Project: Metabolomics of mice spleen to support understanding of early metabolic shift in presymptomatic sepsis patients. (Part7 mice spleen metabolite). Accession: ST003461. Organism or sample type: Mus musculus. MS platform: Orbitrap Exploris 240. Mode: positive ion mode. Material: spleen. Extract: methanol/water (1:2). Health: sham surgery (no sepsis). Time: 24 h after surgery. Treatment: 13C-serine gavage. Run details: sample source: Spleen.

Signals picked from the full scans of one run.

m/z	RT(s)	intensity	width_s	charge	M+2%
202.078	529	1.7e6	5	1	-
540.269	529	1.3e6	4	1	-
467.239	529	1.3e6	4	1	-
841.655	529	1.3e6	3	-	-
879.552	529	1.1e6	3	-	-
376.293	529	1.1e6	4	-	-
863.587	529	7.2e5	3	-	-
91.738	529	6.2e5	3	-	-
203.086	529	5.2e5	4	-	-
503.290	529	5.0e5	4	-	-
412.336	529	5.0e5	3	-	-
581.233	529	4.8e5	4	1	-
657.428	529	4.3e5	3	-	-
93.853	529	4.2e5	3	-	-
513.245	529	3.7e5	3	-	-
94.180	529	3.6e5	3	-	-
497.272	529	3.3e5	3	-	-
613.169	529	3.1e5	4	-	-
315.301	529	1.8e6	4	1	-
444.362	529	1.7e6	3	1	-
451.276	529	1.1e6	4	1	-
213.149	529	1.0e6	5	-	-
316.321	529	7.1e5	4	-	-
778.598	529	5.6e5	3	-	-
457.358	529	4.8e5	4	-	-
394.304	529	3.1e5	3	-	-
783.553	530	1.4e6	3	1	-
349.258	530	6.8e5	4	-	-
267.172	530	4.4e5	7	-	-
310.310	530	1.3e6	12	1	-
257.211	530	1.2e6	4	1	-
366.285	530	8.9e5	3	-	-
239.070	530	3.2e5	3	-	-
310.201	530	3.1e5	5	-	-
357.245	530	2.8e5	3	-	-
335.125	531	1.3e6	3	1	-
387.214	531	6.7e5	3	-	-
380.301	531	3.7e5	3	-	-
415.247	531	2.6e5	3	-	-
265.216	532	5.0e5	3	-	-
